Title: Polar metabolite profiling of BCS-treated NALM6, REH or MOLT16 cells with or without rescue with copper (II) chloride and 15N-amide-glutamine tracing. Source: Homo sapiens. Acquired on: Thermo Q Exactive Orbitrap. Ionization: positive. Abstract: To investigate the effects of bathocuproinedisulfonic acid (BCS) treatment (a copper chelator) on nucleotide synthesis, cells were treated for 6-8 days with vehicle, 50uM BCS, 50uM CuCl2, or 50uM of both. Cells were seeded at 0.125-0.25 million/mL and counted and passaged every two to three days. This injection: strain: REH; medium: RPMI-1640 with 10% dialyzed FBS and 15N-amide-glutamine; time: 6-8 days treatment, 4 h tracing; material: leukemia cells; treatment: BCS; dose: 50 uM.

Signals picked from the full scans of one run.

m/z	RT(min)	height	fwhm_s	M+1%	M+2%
86.060	8.70	2.2e6	16	-	-
141.999	8.75	1.1e6	18	-	-
441.162	8.78	2.1e7	13	20	3
132.077	8.80	1.1e7	9	6	-
258.109	8.83	3.7e8	16	9	1
280.091	8.83	2.9e6	16	10	-
184.073	8.83	2.4e6	16	5	-
125.000	8.83	2.1e6	15	-	-
259.107	8.83	1.1e6	16	-	-
90.055	8.85	2.0e6	7	-	-
94.062	8.85	1.9e6	7	-	-
130.063	8.85	1.9e6	7	-	-
258.098	8.88	2.1e6	15	-	-
94.062	8.92	2.5e6	7	-	-
355.067	8.95	1.6e6	26	13	-
156.077	8.97	8.3e6	20	7	-
118.079	8.97	1.5e6	19	-	-
170.058	9.00	1.3e7	15	5	-
367.037	9.00	9.7e5	12	15	-
329.144	9.02	9.3e6	15	14	17
345.055	9.02	3.9e6	19	14	-
348.069	9.05	1.3e6	13	-	-
146.093	9.09	2.4e6	13	7	-
664.114	9.12	1.4e7	15	26	7
147.077	9.12	8.2e6	6	-	-
249.107	9.12	4.0e6	42	11	-
185.092	9.12	1.4e6	6	-	-
251.036	9.17	2.9e6	12	-	-
167.049	9.17	9.4e5	15	-	-
126.022	9.19	5.5e7	15	2	4
84.044	9.19	2.4e7	12	4	-
110.027	9.19	1.9e6	19	-	-
201.051	9.19	1.0e6	17	-	-
148.074	9.22	5.3e8	16	6	1
130.050	9.22	4.2e8	17	5	1
131.047	9.22	1.0e8	17	6	1
147.077	9.22	1.4e7	13	10	19
171.077	9.22	1.1e7	17	9	-
102.068	9.22	7.0e6	12	-	-
219.061	9.26	1.3e6	14	-	-
148.066	9.26	1.2e6	14	-	-
131.053	9.29	2.0e7	9	2	-
130.045	9.29	2.9e6	16	-	-
278.086	9.29	1.9e6	41	-	-
232.081	9.29	1.5e6	23	-	-
233.076	9.31	5.7e6	17	9	-
268.102	9.31	1.7e6	20	-	-
209.077	9.31	1.4e6	25	-	-
133.061	9.34	8.1e7	6	-	-
104.107	9.34	1.0e7	16	6	-
394.077	9.34	1.2e6	16	-	-
87.055	9.36	5.9e6	7	4	-
129.018	9.36	1.5e6	17	-	-
177.040	9.38	9.4e6	17	7	5
378.082	9.38	3.4e6	16	16	-
116.034	9.38	3.3e6	13	-	-
194.066	9.38	2.1e6	19	-	-
141.018	9.38	1.8e6	17	-	-
382.041	9.38	1.7e6	15	-	-
215.066	9.38	9.6e5	16	-	-
95.013	9.38	9.6e5	17	-	-
74.024	9.38	9.5e5	12	-	-
263.086	9.41	4.1e7	12	10	1
361.056	9.41	9.3e6	16	15	-
134.064	9.41	4.1e6	12	15	20
90.055	9.41	4.0e6	12	-	-
245.076	9.41	4.0e6	12	10	-
360.059	9.41	2.3e6	16	-	-
493.110	9.41	1.8e6	13	21	-
333.085	9.43	5.6e7	19	12	4
347.070	9.43	9.9e6	12	13	3
174.040	9.43	3.0e6	38	-	-
199.022	9.43	2.1e6	13	7	-
377.086	9.43	1.0e6	14	-	-
399.011	9.43	9.7e5	15	16	-
383.037	9.46	7.4e6	13	16	-
191.066	9.46	5.3e6	10	6	-
257.076	9.46	4.8e6	12	12	-
329.060	9.46	4.3e6	10	15	-
336.089	9.46	3.1e6	20	-	-
210.061	9.46	2.3e6	15	-	-
190.071	9.46	2.3e6	10	12	14
322.075	9.46	1.8e6	16	14	-
166.071	9.46	1.7e6	16	-	-
276.070	9.46	1.6e6	16	-	-
232.042	9.46	1.6e6	13	-	-
188.056	9.46	1.4e6	12	-	-
239.066	9.46	1.3e6	10	-	-
231.061	9.46	1.0e6	7	-	-
172.061	9.46	9.9e5	13	-	-
294.081	9.48	6.6e6	10	11	-
224.076	9.48	4.3e6	10	9	-
250.091	9.48	4.1e6	12	10	-
104.071	9.48	3.6e6	13	5	-
537.042	9.48	1.1e6	31	-	-
106.050	9.53	4.2e6	13	-	-
508.110	9.53	2.5e6	7	25	-
252.107	9.53	1.8e6	10	11	-
355.067	9.55	1.6e6	16	-	-
84.044	9.58	2.1e7	10	5	-
